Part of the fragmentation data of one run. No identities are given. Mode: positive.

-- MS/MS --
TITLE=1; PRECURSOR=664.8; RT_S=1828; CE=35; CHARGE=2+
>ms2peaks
  1066.6 [100]
  652.4 [75]
  765.4 [52]
  951.5 [37]
  647.3 [27]
  524.3 [25]
  235.1 [21]
  564.2 [19]
  632.9 [16]
  1066.0 [15]
  805.3 [15]
  263.0 [15]
  656.1 [15]
  378.3 [14]
  536.2 [14]
  655.2 [13]
  646.0 [12]
  635.3 [12]

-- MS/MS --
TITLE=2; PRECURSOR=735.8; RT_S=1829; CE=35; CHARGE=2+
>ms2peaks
  557.5 [100]
  994.6 [78]
  865.6 [69]
  1123.5 [54]
  717.4 [49]
  618.9 [43]
  718.4 [43]
  914.3 [40]
  719.4 [29]
  606.2 [22]
  588.2 [18]
  1236.7 [15]
  1296.6 [14]
  1183.6 [12]
  477.1 [11]
  707.4 [11]
  348.1 [10]
  608.5 [10]

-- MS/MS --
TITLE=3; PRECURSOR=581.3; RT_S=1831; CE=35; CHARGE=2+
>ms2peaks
  876.5 [100]
  747.4 [37]
  562.3 [35]
  488.3 [33]
  563.2 [29]
  975.6 [23]
  940.3 [22]
  390.1 [22]
  519.3 [20]
  772.3 [16]
  569.4 [16]
  572.3 [14]
  958.3 [13]
  643.2 [13]
  286.1 [11]
  708.3 [10]
  415.0 [9]
  204.2 [9]

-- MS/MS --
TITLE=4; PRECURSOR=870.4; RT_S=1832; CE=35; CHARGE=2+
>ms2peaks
  852.8 [100]
  806.7 [61]
  627.3 [40]
  1113.6 [31]
  798.0 [22]
  1332.6 [21]
  707.4 [21]
  927.4 [20]
  797.3 [19]
  813.5 [18]
  788.9 [16]
  851.6 [15]
  835.6 [15]
  853.6 [12]
  861.3 [12]
  950.5 [11]
  1413.7 [10]
  812.6 [10]

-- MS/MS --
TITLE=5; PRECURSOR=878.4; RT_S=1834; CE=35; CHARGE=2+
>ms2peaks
  860.7 [100]
  805.6 [25]
  859.5 [22]
  814.5 [14]
  861.6 [8]
  797.2 [7]
  869.5 [7]
  796.4 [6]
  851.4 [6]
  633.5 [5]
  1151.5 [4]
  1133.7 [4]
  852.2 [4]
  632.7 [3]
  813.7 [3]
  948.5 [2]
  905.4 [2]
  567.3 [2]

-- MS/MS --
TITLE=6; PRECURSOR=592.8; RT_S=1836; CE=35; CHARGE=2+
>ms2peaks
  343.2 [100]
  479.8 [92]
  842.5 [60]
  958.6 [58]
  798.5 [55]
  456.4 [55]
  272.2 [36]
  913.5 [36]
  670.6 [33]
  824.4 [32]
  470.7 [30]
  569.4 [26]
  583.9 [26]
  729.4 [24]
  387.2 [18]
  515.3 [16]
  895.5 [15]
  711.4 [15]

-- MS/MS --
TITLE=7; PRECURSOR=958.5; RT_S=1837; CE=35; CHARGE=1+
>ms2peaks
  941.7 [100]
  941.0 [70]
  914.5 [48]
  867.6 [39]
  940.1 [34]
  598.3 [24]
  669.4 [22]
  485.2 [17]
  556.3 [12]
  923.7 [11]
  897.7 [10]
  456.4 [8]
  440.3 [7]
  569.5 [7]
  687.3 [7]
  343.1 [7]
  922.7 [6]
  372.1 [6]

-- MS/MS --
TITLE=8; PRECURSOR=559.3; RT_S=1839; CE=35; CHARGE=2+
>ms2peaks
  903.5 [100]
  790.5 [45]
  187.1 [18]
  215.0 [18]
  452.4 [11]
  476.3 [9]
  703.4 [9]
  550.4 [8]
  904.5 [7]
  541.9 [4]
  328.1 [4]
  589.3 [4]
  885.6 [4]
  443.4 [3]
  347.3 [3]
  541.3 [3]
  625.4 [3]
  791.6 [3]

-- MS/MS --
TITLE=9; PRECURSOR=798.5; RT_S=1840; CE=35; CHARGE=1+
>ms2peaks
  780.7 [100]
  754.5 [69]
  779.8 [49]
  781.7 [45]
  789.2 [22]
  772.2 [22]
  758.2 [20]
  396.3 [19]
  509.5 [19]
  272.1 [16]
  767.9 [16]
  343.4 [15]
  255.3 [15]
  763.7 [14]
  569.4 [14]
  326.2 [14]
  527.4 [13]
  767.1 [12]

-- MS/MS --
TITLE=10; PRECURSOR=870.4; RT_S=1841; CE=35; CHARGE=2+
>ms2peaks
  852.8 [100]
  853.6 [54]
  627.2 [49]
  798.1 [43]
  806.4 [38]
  807.1 [31]
  861.7 [29]
  1113.6 [25]
  707.6 [22]
  1332.6 [20]
  813.4 [19]
  927.5 [17]
  797.3 [17]
  835.6 [15]
  928.5 [13]
  628.2 [11]
  1333.7 [11]
  788.9 [11]

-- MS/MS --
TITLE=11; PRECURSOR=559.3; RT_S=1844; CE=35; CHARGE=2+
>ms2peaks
  903.5 [100]
  790.5 [41]
  187.1 [18]
  215.0 [15]
  703.4 [10]
  452.3 [10]
  550.5 [9]
  476.3 [9]
  904.6 [8]
  541.4 [5]
  347.3 [4]
  589.4 [4]
  328.1 [4]
  540.6 [3]
  443.4 [3]
  791.6 [3]
  885.6 [3]
  542.2 [3]

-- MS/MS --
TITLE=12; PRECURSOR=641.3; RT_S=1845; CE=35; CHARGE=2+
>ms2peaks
  738.4 [100]
  612.5 [51]
  526.2 [42]
  575.4 [29]
  427.1 [25]
  623.3 [23]
  613.5 [19]
  622.3 [19]
  498.1 [17]
  837.4 [13]
  610.6 [12]
  952.6 [11]
  689.2 [11]
  446.4 [11]
  818.2 [8]
  611.7 [8]
  333.2 [8]
  631.5 [7]

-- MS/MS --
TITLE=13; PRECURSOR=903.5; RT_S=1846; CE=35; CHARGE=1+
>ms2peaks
  885.5 [100]
  884.4 [19]
  668.3 [15]
  722.3 [12]
  669.3 [12]
  740.5 [12]
  739.5 [11]
  686.5 [11]
  703.5 [9]
  329.2 [9]
  893.6 [8]
  609.3 [8]
  839.5 [6]
  757.3 [6]
  476.3 [6]
  626.4 [6]
  644.3 [5]
  641.3 [5]

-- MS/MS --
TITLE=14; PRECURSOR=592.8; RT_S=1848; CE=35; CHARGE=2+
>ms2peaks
  343.2 [100]
  479.8 [89]
  958.6 [64]
  798.6 [62]
  842.5 [62]
  456.3 [48]
  670.5 [42]
  272.2 [37]
  824.4 [36]
  584.0 [34]
  913.4 [34]
  684.2 [30]
  575.1 [27]
  569.4 [26]
  470.8 [25]
  583.2 [22]
  729.4 [22]
  634.1 [20]

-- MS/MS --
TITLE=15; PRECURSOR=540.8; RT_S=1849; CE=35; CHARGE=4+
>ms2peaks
  452.4 [100]
  495.1 [82]
  678.5 [76]
  443.1 [64]
  518.7 [54]
  522.4 [42]
  523.2 [41]
  677.8 [37]
  777.7 [30]
  607.4 [21]
  741.9 [19]
  742.7 [16]
  531.4 [15]
  806.6 [14]
  686.6 [13]
  497.4 [11]
  812.8 [11]
  532.3 [11]

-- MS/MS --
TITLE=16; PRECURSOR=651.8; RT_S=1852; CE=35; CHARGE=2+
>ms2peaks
  906.6 [100]
  835.5 [76]
  1019.6 [48]
  607.4 [37]
  559.7 [19]
  720.4 [18]
  634.1 [17]
  1118.7 [17]
  522.2 [17]
  696.5 [16]
  633.0 [15]
  468.2 [13]
  583.4 [13]
  492.4 [13]
  284.2 [13]
  811.4 [12]
  369.2 [10]
  397.1 [10]

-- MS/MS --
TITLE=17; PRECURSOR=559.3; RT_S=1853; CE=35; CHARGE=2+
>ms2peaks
  903.5 [100]
  790.5 [41]
  541.5 [20]
  187.2 [19]
  215.0 [18]
  904.6 [12]
  452.2 [11]
  476.3 [9]
  540.5 [8]
  550.4 [8]
  703.4 [8]
  549.5 [5]
  791.6 [5]
  443.4 [5]
  589.4 [5]
  327.9 [4]
  347.2 [3]
  625.3 [3]

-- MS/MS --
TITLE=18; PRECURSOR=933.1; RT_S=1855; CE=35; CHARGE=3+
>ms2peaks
  1135.6 [100]
  1136.2 [23]
  879.2 [10]
  825.2 [5]
  915.6 [5]
  914.6 [4]
  1237.2 [3]
  1034.1 [3]
  1216.9 [3]
  528.1 [2]
  757.5 [2]
  1318.2 [2]
  366.1 [2]
  1127.0 [2]
  896.6 [1]
  1117.6 [1]
  1216.3 [1]
  1008.6 [1]

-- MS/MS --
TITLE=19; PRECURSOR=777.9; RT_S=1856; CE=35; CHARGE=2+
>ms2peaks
  768.8 [100]
  615.1 [91]
  928.4 [84]
  760.5 [78]
  1113.7 [76]
  1228.6 [63]
  655.4 [61]
  759.7 [61]
  747.7 [60]
  1147.5 [55]
  1018.5 [47]
  813.5 [39]
  742.4 [37]
  557.4 [36]
  696.4 [36]
  408.3 [34]
  537.2 [33]
  754.6 [33]

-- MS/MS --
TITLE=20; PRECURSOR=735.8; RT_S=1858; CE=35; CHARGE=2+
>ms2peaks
  557.4 [100]
  994.5 [80]
  865.6 [62]
  718.2 [54]
  717.2 [51]
  618.8 [47]
  1123.6 [45]
  713.0 [38]
  914.3 [28]
  719.3 [26]
  902.3 [26]
  588.3 [23]
  864.7 [21]
  1296.4 [18]
  685.5 [16]
  725.9 [16]
  1236.7 [16]
  726.8 [16]

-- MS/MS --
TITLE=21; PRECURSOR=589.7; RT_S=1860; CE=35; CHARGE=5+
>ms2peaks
  680.4 [100]
  630.2 [57]
  709.0 [54]
  704.6 [37]
  679.8 [36]
  675.8 [25]
  540.8 [12]
  658.5 [11]
  601.8 [8]
  569.3 [6]
  664.3 [6]
  573.6 [4]
  682.6 [4]
  229.1 [3]
  693.3 [3]
  571.3 [2]
  614.2 [2]
  567.9 [2]

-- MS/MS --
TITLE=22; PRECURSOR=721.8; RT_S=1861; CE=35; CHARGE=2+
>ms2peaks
  690.4 [100]
  708.4 [74]
  712.6 [59]
  703.2 [59]
  704.2 [53]
  819.5 [46]
  595.7 [44]
  735.3 [43]
  1250.5 [42]
  886.2 [39]
  914.5 [36]
  1077.7 [36]
  948.5 [35]
  1155.6 [35]
  699.8 [34]
  709.7 [33]
  539.5 [32]
  1090.5 [32]

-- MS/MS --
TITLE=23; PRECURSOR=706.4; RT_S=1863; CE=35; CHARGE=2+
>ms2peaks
  815.6 [100]
  580.4 [34]
  693.6 [31]
  597.5 [30]
  688.3 [21]
  684.5 [21]
  689.1 [18]
  1042.7 [15]
  693.0 [13]
  495.2 [11]
  520.2 [9]
  928.6 [8]
  574.4 [8]
  683.9 [8]
  642.5 [7]
  467.2 [7]
  485.4 [7]
  534.4 [7]

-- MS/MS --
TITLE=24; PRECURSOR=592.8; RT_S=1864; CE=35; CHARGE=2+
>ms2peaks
  343.2 [100]
  479.8 [84]
  958.6 [61]
  842.4 [60]
  798.6 [52]
  684.1 [51]
  456.3 [47]
  913.4 [45]
  575.2 [43]
  574.2 [39]
  824.5 [39]
  670.5 [39]
  272.2 [35]
  583.9 [31]
  569.4 [31]
  582.9 [27]
  471.1 [25]
  729.4 [19]

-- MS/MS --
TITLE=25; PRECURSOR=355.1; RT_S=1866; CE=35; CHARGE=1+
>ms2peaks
  267.0 [100]
  284.9 [13]
  337.1 [8]
  339.1 [3]
  336.4 [3]
  284.2 [2]
  269.1 [1]
  309.0 [1]

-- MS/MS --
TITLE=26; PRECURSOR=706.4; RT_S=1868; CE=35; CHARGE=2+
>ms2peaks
  815.6 [100]
  693.4 [41]
  597.4 [35]
  684.5 [26]
  580.5 [25]
  928.6 [19]
  689.3 [17]
  1042.7 [17]
  688.4 [15]
  579.8 [11]
  520.3 [10]
  467.3 [10]
  495.1 [10]
  534.3 [8]
  687.7 [8]
  675.7 [8]
  449.5 [8]
  563.3 [7]

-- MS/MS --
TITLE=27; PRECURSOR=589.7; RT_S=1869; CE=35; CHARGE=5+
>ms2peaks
  680.2 [100]
  709.0 [41]
  630.2 [39]
  704.5 [24]
  675.7 [20]
  658.5 [9]
  571.3 [8]
  540.8 [7]
  572.3 [6]
  573.6 [6]
  602.0 [5]
  581.3 [3]
  580.1 [3]
  568.8 [3]
  677.4 [3]
  569.5 [3]
  570.4 [3]
  229.2 [2]

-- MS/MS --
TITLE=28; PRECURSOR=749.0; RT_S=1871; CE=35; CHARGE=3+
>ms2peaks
  881.7 [100]
  1017.3 [37]
  960.7 [26]
  678.6 [14]
  731.4 [9]
  917.2 [7]
  726.8 [6]
  730.6 [6]
  739.6 [4]
  484.3 [4]
  740.5 [4]
  727.6 [4]
  722.5 [4]
  466.1 [3]
  717.4 [3]
  732.3 [3]
  726.1 [3]
  588.1 [3]

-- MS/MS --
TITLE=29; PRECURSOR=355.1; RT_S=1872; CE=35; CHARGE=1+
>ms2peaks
  267.0 [100]
  284.9 [13]
  337.1 [8]
  339.2 [3]
  336.4 [3]
  338.4 [2]
  269.0 [2]
  326.2 [1]

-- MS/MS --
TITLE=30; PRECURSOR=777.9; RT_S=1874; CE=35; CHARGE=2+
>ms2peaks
  768.8 [100]
  615.1 [94]
  761.2 [74]
  760.2 [71]
  928.5 [56]
  769.6 [56]
  1113.6 [53]
  747.8 [47]
  537.3 [46]
  1228.7 [46]
  408.4 [45]
  1018.5 [44]
  742.4 [42]
  1147.5 [38]
  299.2 [36]
  557.6 [36]
  1229.7 [36]
  696.8 [31]

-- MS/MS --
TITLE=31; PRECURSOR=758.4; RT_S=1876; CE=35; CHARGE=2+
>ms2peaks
  961.6 [100]
  1034.7 [94]
  890.6 [90]
  1034.0 [63]
  565.4 [51]
  737.4 [48]
  972.7 [39]
  1021.7 [39]
  740.6 [36]
  744.6 [33]
  719.4 [33]
  826.2 [33]
  908.3 [33]
  681.9 [32]
  972.0 [32]
  962.7 [31]
  1090.6 [31]
  626.3 [30]

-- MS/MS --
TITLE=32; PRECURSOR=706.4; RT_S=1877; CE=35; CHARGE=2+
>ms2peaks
  815.5 [100]
  693.3 [38]
  597.3 [30]
  580.4 [28]
  816.6 [27]
  684.5 [23]
  689.3 [17]
  1042.5 [15]
  688.4 [14]
  928.6 [13]
  467.3 [12]
  694.4 [11]
  598.4 [11]
  579.8 [10]
  574.3 [10]
  534.4 [9]
  676.3 [9]
  577.2 [8]

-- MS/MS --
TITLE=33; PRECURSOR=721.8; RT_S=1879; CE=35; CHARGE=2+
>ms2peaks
  703.5 [100]
  704.3 [93]
  708.4 [48]
  700.1 [45]
  690.3 [43]
  545.7 [41]
  709.7 [36]
  712.9 [35]
  701.1 [35]
  705.5 [34]
  766.9 [33]
  536.7 [32]
  647.1 [32]
  678.2 [30]
  914.9 [29]
  1090.7 [27]
  699.3 [27]
  693.8 [25]

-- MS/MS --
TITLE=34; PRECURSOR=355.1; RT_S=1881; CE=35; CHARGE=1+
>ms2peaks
  267.0 [100]
  284.9 [13]
  337.1 [7]
  339.1 [4]
  336.4 [3]
  269.1 [1]
  327.2 [1]
  310.4 [1]
  338.2 [1]

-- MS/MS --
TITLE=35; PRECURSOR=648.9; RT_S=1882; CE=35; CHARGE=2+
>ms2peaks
  631.1 [100]
  686.4 [95]
  639.4 [70]
  630.1 [52]
  640.1 [48]
  886.6 [45]
  1086.7 [42]
  785.5 [41]
  638.7 [34]
  593.5 [30]
  611.4 [29]
  985.6 [19]
  635.3 [18]
  604.2 [15]
  575.5 [15]
  585.1 [14]
  612.2 [14]
  512.1 [13]

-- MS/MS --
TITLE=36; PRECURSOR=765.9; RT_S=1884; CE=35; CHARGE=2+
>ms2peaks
  949.6 [100]
  549.4 [56]
  716.6 [33]
  1162.6 [27]
  664.5 [27]
  862.6 [19]
  1048.6 [18]
  950.6 [15]
  582.3 [14]
  483.2 [13]
  1233.7 [12]
  1334.8 [12]
  982.6 [11]
  436.2 [11]
  658.9 [10]
  466.2 [9]
  565.4 [8]
  550.4 [8]

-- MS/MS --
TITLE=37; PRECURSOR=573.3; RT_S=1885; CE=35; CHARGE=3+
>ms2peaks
  696.4 [100]
  697.1 [78]
  299.1 [22]
  778.2 [12]
  327.0 [10]
  557.3 [10]
  614.9 [9]
  537.4 [8]
  558.0 [7]
  687.7 [5]
  615.7 [5]
  408.3 [3]
  300.2 [3]
  650.4 [3]
  520.8 [3]
  779.0 [2]
  1068.4 [2]
  605.2 [2]

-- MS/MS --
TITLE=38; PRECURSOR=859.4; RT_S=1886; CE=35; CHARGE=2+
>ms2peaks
  1113.6 [100]
  696.4 [89]
  697.0 [67]
  813.5 [59]
  1228.6 [54]
  928.5 [51]
  299.1 [49]
  1114.6 [44]
  1391.7 [43]
  1310.5 [41]
  1181.4 [34]
  842.3 [34]
  1392.8 [33]
  557.6 [32]
  537.4 [32]
  687.8 [32]
  1311.6 [28]
  408.2 [28]

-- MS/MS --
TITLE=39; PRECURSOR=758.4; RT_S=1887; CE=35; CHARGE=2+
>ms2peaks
  890.6 [100]
  961.7 [100]
  737.4 [76]
  565.3 [55]
  1090.7 [42]
  626.4 [40]
  740.6 [38]
  739.7 [38]
  537.3 [35]
  719.5 [33]
  962.7 [32]
  891.7 [31]
  972.3 [29]
  1034.6 [28]
  555.3 [26]
  1276.7 [24]
  402.3 [24]
  744.6 [23]

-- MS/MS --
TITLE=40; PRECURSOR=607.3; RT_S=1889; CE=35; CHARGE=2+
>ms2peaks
  987.7 [100]
  575.5 [43]
  688.5 [43]
  588.5 [30]
  597.5 [29]
  801.6 [27]
  447.2 [25]
  589.9 [25]
  589.3 [23]
  639.3 [22]
  598.3 [20]
  526.2 [16]
  550.9 [13]
  767.5 [11]
  423.3 [11]
  413.1 [11]
  561.0 [11]
  549.1 [9]

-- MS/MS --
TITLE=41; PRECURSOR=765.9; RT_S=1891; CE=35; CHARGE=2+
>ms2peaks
  949.6 [100]
  549.3 [55]
  716.4 [27]
  664.4 [27]
  1048.6 [24]
  1162.7 [23]
  862.5 [19]
  950.6 [14]
  582.4 [13]
  483.4 [13]
  1334.8 [13]
  982.5 [12]
  658.9 [11]
  1233.8 [10]
  436.3 [10]
  466.3 [9]
  565.4 [9]
  550.3 [8]

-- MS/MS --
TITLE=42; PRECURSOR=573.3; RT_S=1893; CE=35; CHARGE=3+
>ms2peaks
  696.6 [100]
  299.1 [13]
  557.5 [11]
  778.1 [9]
  614.8 [6]
  537.4 [6]
  327.1 [6]
  687.7 [4]
  615.5 [3]
  650.4 [2]
  520.8 [2]
  1068.4 [2]
  554.7 [1]
  408.4 [1]
  300.2 [1]
  605.2 [1]
  538.5 [1]

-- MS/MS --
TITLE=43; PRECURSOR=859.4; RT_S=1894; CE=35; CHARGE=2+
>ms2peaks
  696.6 [100]
  1113.6 [74]
  1391.7 [43]
  813.4 [42]
  1228.7 [39]
  928.4 [37]
  778.2 [33]
  1310.6 [33]
  1181.5 [31]
  299.1 [30]
  841.7 [27]
  408.2 [22]
  1457.6 [21]
  537.3 [20]
  905.4 [20]
  1114.7 [19]
  687.5 [17]
  557.4 [16]

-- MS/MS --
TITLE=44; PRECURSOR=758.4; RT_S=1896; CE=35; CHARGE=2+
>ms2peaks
  890.5 [100]
  961.6 [98]
  737.5 [82]
  1034.3 [55]
  895.2 [48]
  565.4 [46]
  1090.6 [41]
  962.6 [37]
  537.3 [36]
  719.4 [34]
  681.6 [31]
  402.4 [30]
  740.4 [29]
  351.1 [29]
  739.5 [29]
  744.5 [28]
  555.3 [28]
  1276.6 [28]

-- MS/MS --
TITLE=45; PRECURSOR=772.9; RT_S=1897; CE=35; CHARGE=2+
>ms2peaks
  963.6 [100]
  651.0 [43]
  1014.6 [40]
  563.3 [35]
  507.9 [32]
  723.6 [27]
  755.5 [23]
  754.8 [22]
  751.2 [21]
  1015.7 [21]
  1176.6 [20]
  678.4 [18]
  642.0 [18]
  1300.8 [18]
  483.2 [18]
  1062.6 [17]
  582.4 [16]
  964.7 [15]

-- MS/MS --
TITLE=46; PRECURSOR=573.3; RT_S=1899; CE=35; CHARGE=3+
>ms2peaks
  696.6 [100]
  299.1 [14]
  778.1 [10]
  615.1 [8]
  557.3 [7]
  327.1 [6]
  537.3 [5]
  687.7 [4]
  558.0 [3]
  650.4 [2]
  1068.4 [2]
  408.4 [1]
  554.8 [1]
  520.6 [1]
  300.1 [1]
  555.4 [1]
  605.1 [1]

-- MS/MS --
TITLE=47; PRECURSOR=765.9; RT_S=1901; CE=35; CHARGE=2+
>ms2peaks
  949.5 [100]
  549.3 [54]
  716.5 [34]
  664.4 [28]
  1162.6 [26]
  862.5 [22]
  1048.6 [20]
  582.4 [15]
  982.5 [14]
  483.3 [14]
  565.4 [14]
  950.6 [13]
  1334.8 [12]
  751.4 [11]
  1233.7 [11]
  466.2 [10]
  658.9 [10]
  436.2 [10]

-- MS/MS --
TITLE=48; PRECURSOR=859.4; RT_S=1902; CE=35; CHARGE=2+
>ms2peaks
  696.4 [100]
  1113.7 [83]
  928.4 [49]
  1228.6 [47]
  813.5 [46]
  1391.7 [45]
  1310.6 [43]
  1181.5 [39]
  299.2 [35]
  1114.8 [33]
  778.0 [29]
  537.4 [29]
  687.6 [27]
  842.1 [27]
  327.0 [27]
  408.2 [23]
  841.3 [22]
  1457.7 [22]

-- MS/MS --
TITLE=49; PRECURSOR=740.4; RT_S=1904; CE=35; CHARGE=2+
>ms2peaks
  717.5 [100]
  557.4 [89]
  1003.5 [47]
  923.5 [46]
  1132.6 [39]
  623.4 [33]
  874.6 [30]
  722.3 [30]
  846.5 [20]
  763.4 [17]
  1192.5 [16]
  1091.4 [15]
  1305.7 [14]
  721.4 [13]
  389.3 [11]
  723.0 [10]
  606.4 [10]
  730.6 [9]

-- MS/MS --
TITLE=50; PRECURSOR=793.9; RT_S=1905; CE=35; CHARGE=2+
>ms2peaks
  978.6 [100]
  776.7 [63]
  775.8 [61]
  701.1 [49]
  1166.6 [40]
  891.5 [36]
  979.6 [35]
  434.3 [34]
  609.3 [30]
  763.6 [29]
  1153.5 [24]
  1109.6 [21]
  1353.5 [20]
  1135.5 [19]
  1167.7 [19]
  692.6 [17]
  762.9 [17]
  696.2 [16]

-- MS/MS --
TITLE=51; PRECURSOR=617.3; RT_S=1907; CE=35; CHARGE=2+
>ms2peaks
  960.5 [100]
  889.5 [51]
  608.4 [49]
  345.2 [47]
  301.2 [42]
  933.3 [35]
  726.4 [29]
  246.1 [25]
  274.2 [16]
  464.3 [14]
  770.3 [12]
  961.6 [10]
  915.3 [8]
  605.4 [6]
  508.2 [6]
  890.6 [5]
  888.7 [4]
  283.3 [4]

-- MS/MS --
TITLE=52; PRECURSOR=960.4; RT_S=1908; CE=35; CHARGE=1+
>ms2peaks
  301.3 [100]
  611.4 [49]
  497.2 [28]
  464.3 [27]
  660.4 [26]
  942.6 [23]
  615.3 [17]
  632.3 [16]
  468.2 [15]
  726.4 [13]
  283.2 [12]
  350.2 [9]
  469.2 [9]
  614.4 [8]
  381.2 [8]
  426.0 [8]
  925.5 [7]
  446.3 [7]

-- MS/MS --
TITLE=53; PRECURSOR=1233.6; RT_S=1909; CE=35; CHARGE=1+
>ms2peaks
  1216.6 [100]
  1215.7 [32]
  933.4 [22]
  770.3 [14]
  611.4 [11]
  915.4 [11]
  752.3 [7]
  464.3 [7]
  605.2 [7]
  726.3 [6]
  768.3 [6]
  888.4 [5]
  655.3 [5]
  889.5 [5]
  741.4 [5]
  610.2 [4]
  905.4 [4]
  753.1 [4]

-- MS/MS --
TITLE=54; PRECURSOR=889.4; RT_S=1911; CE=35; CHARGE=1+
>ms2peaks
  301.2 [100]
  611.3 [78]
  871.6 [34]
  464.3 [15]
  283.1 [13]
  561.3 [10]
  426.1 [9]
  589.3 [7]
  810.4 [6]
  870.9 [5]
  658.5 [5]
  870.3 [5]
  446.3 [4]
  376.2 [4]
  816.2 [4]
  725.3 [4]
  686.2 [3]
  543.4 [3]

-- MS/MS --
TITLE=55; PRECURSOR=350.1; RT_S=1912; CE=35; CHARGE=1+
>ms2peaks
  234.9 [100]
  207.1 [58]
  279.2 [52]
  278.1 [16]
  136.0 [6]
  332.1 [5]
  307.2 [2]
  305.1 [2]
  215.1 [2]
  321.6 [1]
  322.3 [1]
  331.0 [1]

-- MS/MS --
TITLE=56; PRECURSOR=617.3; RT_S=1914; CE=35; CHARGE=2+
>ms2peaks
  960.5 [100]
  889.4 [65]
  301.2 [49]
  608.3 [48]
  345.1 [46]
  933.3 [33]
  726.4 [26]
  246.1 [24]
  274.1 [18]
  464.2 [15]
  770.3 [11]
  915.3 [9]
  961.6 [8]
  508.1 [7]
  605.3 [6]
  609.1 [5]
  890.6 [4]
  752.4 [4]

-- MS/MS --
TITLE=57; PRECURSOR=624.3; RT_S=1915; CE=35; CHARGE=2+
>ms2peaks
  960.5 [100]
  889.5 [54]
  359.3 [46]
  301.2 [35]
  947.4 [31]
  726.5 [22]
  260.2 [19]
  288.1 [18]
  464.2 [13]
  611.4 [13]
  1127.6 [13]
  784.3 [9]
  345.1 [8]
  929.3 [6]
  842.3 [5]
  522.0 [5]
  615.1 [4]
  961.6 [4]

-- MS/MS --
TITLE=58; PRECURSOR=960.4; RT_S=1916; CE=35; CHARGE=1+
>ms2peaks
  301.2 [100]
  611.3 [44]
  660.3 [30]
  497.1 [26]
  464.3 [26]
  942.5 [23]
  632.3 [18]
  615.3 [17]
  726.3 [15]
  468.2 [15]
  469.2 [10]
  283.2 [10]
  426.1 [9]
  941.6 [8]
  796.4 [8]
  381.1 [8]
  446.3 [8]
  614.2 [7]

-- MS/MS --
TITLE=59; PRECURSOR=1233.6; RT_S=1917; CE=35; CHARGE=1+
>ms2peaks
  1216.6 [100]
  1215.6 [26]
  933.5 [19]
  915.4 [13]
  770.4 [12]
  611.4 [11]
  464.3 [9]
  605.2 [7]
  752.5 [5]
  905.3 [5]
  889.5 [5]
  655.4 [5]
  888.3 [5]
  726.4 [5]
  753.2 [5]
  960.5 [4]
  768.4 [4]
  1142.7 [4]

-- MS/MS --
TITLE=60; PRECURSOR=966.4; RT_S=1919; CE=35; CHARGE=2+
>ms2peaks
  1160.7 [100]
  797.2 [65]
  1329.6 [59]
  603.4 [54]
  1161.7 [45]
  829.5 [31]
  1330.6 [31]
  1275.7 [30]
  846.5 [29]
  397.1 [26]
  718.5 [22]
  581.2 [22]
  828.7 [20]
  528.1 [19]
  1276.7 [16]
  700.4 [15]
  562.1 [13]
  772.2 [13]

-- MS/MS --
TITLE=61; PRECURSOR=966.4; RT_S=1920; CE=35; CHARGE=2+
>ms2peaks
  1160.7 [100]
  1329.6 [52]
  797.1 [47]
  603.4 [42]
  846.5 [30]
  829.5 [29]
  1275.7 [28]
  397.0 [22]
  718.5 [19]
  528.0 [17]
  1161.7 [15]
  580.9 [13]
  828.4 [13]
  1404.8 [13]
  772.2 [12]
  948.9 [12]
  852.5 [11]
  1214.6 [10]

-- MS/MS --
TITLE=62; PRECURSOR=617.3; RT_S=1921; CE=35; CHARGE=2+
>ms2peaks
  960.4 [100]
  608.5 [55]
  889.5 [53]
  301.2 [46]
  345.2 [43]
  933.4 [29]
  246.1 [25]
  726.5 [22]
  274.0 [17]
  464.4 [13]
  770.2 [10]
  961.5 [9]
  915.3 [7]
  605.3 [6]
  508.1 [6]
  752.2 [4]
  890.6 [4]
  283.3 [4]

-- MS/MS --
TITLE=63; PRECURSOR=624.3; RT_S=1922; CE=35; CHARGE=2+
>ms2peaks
  960.5 [100]
  889.5 [58]
  359.2 [49]
  301.2 [35]
  947.3 [31]
  726.4 [27]
  345.2 [25]
  288.2 [19]
  260.2 [18]
  611.4 [16]
  1127.7 [15]
  464.2 [14]
  605.3 [13]
  606.3 [11]
  614.6 [9]
  274.1 [9]
  784.3 [9]
  615.5 [8]

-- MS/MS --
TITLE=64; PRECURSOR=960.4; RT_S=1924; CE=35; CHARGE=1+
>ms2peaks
  301.2 [100]
  611.4 [49]
  660.3 [31]
  497.3 [31]
  942.5 [29]
  464.3 [21]
  615.3 [17]
  468.3 [15]
  632.3 [14]
  726.4 [12]
  941.5 [11]
  469.2 [10]
  350.0 [10]
  426.1 [9]
  283.1 [8]
  642.2 [7]
  614.2 [7]
  796.3 [7]

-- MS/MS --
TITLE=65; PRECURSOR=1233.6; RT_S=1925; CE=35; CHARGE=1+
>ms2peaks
  1216.6 [100]
  1215.6 [33]
  933.4 [19]
  915.5 [15]
  770.4 [13]
  611.4 [12]
  752.3 [7]
  741.2 [7]
  605.1 [5]
  768.6 [5]
  905.4 [5]
  726.4 [5]
  888.3 [5]
  464.3 [4]
  889.4 [4]
  818.5 [4]
  655.4 [4]
  606.2 [4]

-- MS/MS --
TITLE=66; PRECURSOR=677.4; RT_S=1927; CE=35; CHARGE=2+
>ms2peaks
  575.4 [100]
  563.9 [85]
  619.0 [60]
  921.5 [45]
  1034.6 [44]
  668.4 [39]
  579.3 [33]
  609.8 [32]
  989.5 [31]
  659.6 [25]
  517.9 [22]
  874.5 [19]
  480.3 [19]
  554.9 [17]
  775.4 [16]
  628.0 [16]
  822.5 [15]
  461.8 [15]

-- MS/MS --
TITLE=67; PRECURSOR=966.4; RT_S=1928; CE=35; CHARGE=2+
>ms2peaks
  1160.7 [100]
  1329.6 [54]
  1161.7 [45]
  603.5 [43]
  829.5 [42]
  796.9 [41]
  846.5 [37]
  1275.6 [30]
  1330.6 [30]
  397.0 [28]
  797.5 [28]
  718.4 [18]
  580.9 [16]
  948.8 [16]
  451.9 [16]
  528.1 [15]
  828.4 [15]
  1276.6 [12]

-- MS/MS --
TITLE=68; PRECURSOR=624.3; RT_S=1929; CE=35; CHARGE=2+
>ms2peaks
  960.4 [100]
  889.4 [50]
  359.2 [39]
  301.1 [32]
  947.5 [28]
  345.2 [21]
  260.2 [19]
  726.4 [18]
  288.1 [17]
  464.3 [12]
  611.4 [12]
  605.4 [12]
  1127.5 [11]
  606.5 [10]
  615.1 [8]
  929.5 [7]
  784.4 [6]
  274.1 [5]

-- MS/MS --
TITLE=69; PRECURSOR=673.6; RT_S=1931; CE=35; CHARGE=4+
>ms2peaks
  826.6 [100]
  660.7 [87]
  836.0 [83]
  865.0 [73]
  665.0 [67]
  803.3 [67]
  831.9 [55]
  859.3 [52]
  860.3 [50]
  764.3 [50]
  788.5 [49]
  854.8 [48]
  641.6 [43]
  655.4 [43]
  797.3 [40]
  853.9 [38]
  769.9 [37]
  822.3 [35]

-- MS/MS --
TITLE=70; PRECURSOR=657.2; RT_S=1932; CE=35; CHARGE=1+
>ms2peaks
  648.1 [100]
  647.4 [67]
  366.1 [62]
  638.8 [53]
  611.0 [52]
  639.5 [38]
  602.1 [27]
  204.1 [23]
  583.2 [20]
  640.4 [20]
  593.5 [17]
  613.2 [15]
  577.5 [14]
  591.7 [14]
  624.4 [12]
  621.1 [12]
  594.7 [11]
  595.4 [11]

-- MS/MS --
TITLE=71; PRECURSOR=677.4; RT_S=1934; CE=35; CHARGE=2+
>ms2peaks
  575.4 [100]
  563.9 [66]
  619.0 [58]
  1034.7 [44]
  921.5 [37]
  579.3 [33]
  668.5 [30]
  609.9 [30]
  989.5 [28]
  659.6 [28]
  874.5 [20]
  480.2 [18]
  517.8 [17]
  554.8 [15]
  822.5 [15]
  775.5 [14]
  628.0 [12]
  462.0 [11]

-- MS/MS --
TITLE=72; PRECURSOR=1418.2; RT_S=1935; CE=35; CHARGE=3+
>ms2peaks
  1653.4 [100]
  1798.7 [47]
  1321.3 [40]
  1572.2 [40]
  1224.3 [19]
  1799.3 [15]
  1126.1 [14]
  1580.2 [13]
  1835.7 [13]
  1572.8 [12]
  1717.8 [10]
  1652.8 [9]
  1981.4 [9]
  1499.3 [7]
  1053.2 [6]
  657.2 [4]
  1470.6 [4]
  1175.6 [3]

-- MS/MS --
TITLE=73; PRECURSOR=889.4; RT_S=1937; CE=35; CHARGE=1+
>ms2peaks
  301.2 [100]
  611.4 [73]
  871.5 [66]
  870.6 [30]
  872.3 [26]
  561.1 [18]
  464.3 [17]
  816.6 [12]
  283.2 [10]
  856.7 [10]
  810.6 [10]
  426.2 [9]
  825.7 [8]
  824.7 [7]
  845.8 [6]
  755.3 [6]
  855.6 [6]
  876.5 [6]

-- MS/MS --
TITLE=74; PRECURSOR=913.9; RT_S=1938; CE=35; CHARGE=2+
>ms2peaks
  809.5 [100]
  896.2 [52]
  1000.4 [42]
  722.4 [30]
  810.5 [23]
  887.4 [22]
  1018.4 [19]
  1001.4 [13]
  791.4 [12]
  1035.6 [10]
  1087.4 [8]
  792.4 [8]
  723.4 [8]
  774.4 [7]
  1105.5 [7]
  900.2 [7]
  447.4 [6]
  888.4 [6]

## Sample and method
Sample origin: Homo sapiens
MS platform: Thermo LTQ XL
Material: sweat
Treatment: exercise on treadmill
Method: gel loaded with 2ug_Protein
Fraction: gel slice F
Sample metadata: chromatography: Reversed phase; Easy-Spray PepMap 50µm x 150µm, 100Å, 2µm
Project: The in-gel proteomic characterization of exercise-induced sweat - (part III)
